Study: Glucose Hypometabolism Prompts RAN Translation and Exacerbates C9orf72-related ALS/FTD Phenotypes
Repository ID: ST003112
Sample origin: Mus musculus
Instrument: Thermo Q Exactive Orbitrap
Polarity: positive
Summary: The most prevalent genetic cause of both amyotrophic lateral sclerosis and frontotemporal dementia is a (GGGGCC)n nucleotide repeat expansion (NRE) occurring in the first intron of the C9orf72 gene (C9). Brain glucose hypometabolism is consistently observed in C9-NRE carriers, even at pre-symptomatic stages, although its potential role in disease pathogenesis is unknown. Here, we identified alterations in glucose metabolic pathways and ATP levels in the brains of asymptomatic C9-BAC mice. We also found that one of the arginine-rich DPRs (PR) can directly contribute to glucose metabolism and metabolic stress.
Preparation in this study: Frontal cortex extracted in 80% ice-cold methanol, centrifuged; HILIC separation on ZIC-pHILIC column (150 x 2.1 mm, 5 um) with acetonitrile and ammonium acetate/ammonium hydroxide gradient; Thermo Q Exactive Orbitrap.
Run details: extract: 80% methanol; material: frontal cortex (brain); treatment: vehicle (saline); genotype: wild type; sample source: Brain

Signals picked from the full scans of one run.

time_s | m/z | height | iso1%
665 | 108.080 | 1.0e5 | -
665 | 922.253 | 9.3e4 | -
665 | 150.112 | 6.7e4 | -
665 | 112.039 | 5.8e4 | -
665 | 270.099 | 4.8e4 | -
665 | 88.112 | 2.9e4 | -
666 | 291.064 | 1.6e5 | -
666 | 366.143 | 1.1e5 | -
666 | 142.032 | 8.8e4 | -
666 | 386.067 | 7.5e4 | -
666 | 145.097 | 5.8e4 | -
666 | 176.091 | 5.6e4 | -
666 | 120.101 | 5.5e4 | -
666 | 228.195 | 5.2e4 | -
666 | 116.016 | 4.6e4 | -
666 | 125.107 | 2.5e4 | -
667 | 513.137 | 1.7e5 | -
667 | 175.071 | 1.3e5 | -
667 | 405.197 | 8.8e4 | -
667 | 180.051 | 6.8e4 | -
667 | 659.136 | 6.2e4 | -
667 | 157.073 | 5.3e4 | -
667 | 139.050 | 4.8e4 | -
667 | 194.102 | 4.7e4 | -
667 | 150.055 | 2.6e4 | -
669 | 76.075 | 2.2e5 | -
669 | 335.062 | 1.2e5 | -
669 | 290.170 | 8.9e4 | -
669 | 158.117 | 7.7e4 | -
669 | 261.154 | 6.0e4 | -
670 | 384.148 | 1.2e5 | -
670 | 190.107 | 1.2e5 | -
670 | 313.113 | 8.4e4 | -
670 | 250.050 | 6.7e4 | -
670 | 123.091 | 3.1e4 | -
671 | 142.122 | 2.4e5 | -
671 | 282.117 | 2.0e5 | -
671 | 185.164 | 1.6e5 | -
671 | 90.091 | 1.3e5 | -
671 | 141.065 | 6.5e4 | -
671 | 82.065 | 4.4e4 | -
671 | 94.065 | 2.3e4 | -
672 | 359.147 | 3.5e5 | 13
672 | 130.043 | 3.4e5 | -
672 | 158.096 | 2.1e5 | -
672 | 249.107 | 1.7e5 | -
672 | 226.037 | 1.7e5 | -
672 | 166.085 | 1.0e5 | -
673 | 345.104 | 1.3e5 | -
673 | 319.148 | 6.0e4 | -
673 | 130.061 | 5.9e4 | -
674 | 131.047 | 2.7e5 | -
674 | 130.056 | 1.8e5 | -
674 | 80.049 | 1.6e5 | -
674 | 103.062 | 1.2e5 | -
674 | 142.086 | 6.4e4 | -
674 | 191.102 | 5.1e4 | -
676 | 170.042 | 2.9e5 | -
676 | 394.148 | 1.1e5 | -
676 | 466.122 | 4.2e4 | -
677 | 279.154 | 2.6e5 | -
677 | 85.028 | 1.7e5 | -
677 | 347.227 | 1.3e5 | -
677 | 479.130 | 9.6e4 | -
678 | 194.084 | 3.0e5 | -
678 | 247.093 | 2.6e5 | -
678 | 508.109 | 1.4e5 | -
678 | 75.031 | 1.1e5 | -
678 | 136.075 | 1.1e5 | -
678 | 333.059 | 9.2e4 | -
678 | 480.112 | 4.3e4 | -
678 | 541.159 | 4.1e4 | -
679 | 125.071 | 3.3e5 | -
679 | 148.075 | 3.1e5 | -
679 | 148.022 | 1.5e5 | -
679 | 148.093 | 1.4e5 | -
679 | 219.995 | 1.3e5 | -
679 | 136.112 | 1.0e5 | -
680 | 511.095 | 3.0e5 | 21
680 | 451.165 | 1.6e5 | -
680 | 383.037 | 1.5e5 | -
680 | 159.157 | 1.4e5 | -
680 | 159.112 | 1.2e5 | -
680 | 345.083 | 1.1e5 | -
680 | 352.053 | 1.1e5 | -
680 | 232.081 | 1.0e5 | -
680 | 128.107 | 9.7e4 | -
680 | 293.084 | 9.0e4 | -
680 | 127.061 | 6.6e4 | -
680 | 120.055 | 3.2e4 | -
682 | 192.023 | 3.2e5 | -
682 | 326.094 | 2.2e5 | -
682 | 306.128 | 1.1e5 | -
682 | 166.097 | 1.0e5 | -
682 | 172.169 | 8.4e4 | -
682 | 97.039 | 8.3e4 | -
682 | 342.068 | 6.4e4 | -
682 | 347.049 | 4.7e4 | -
682 | 291.154 | 3.7e4 | -
683 | 165.050 | 1.1e5 | -
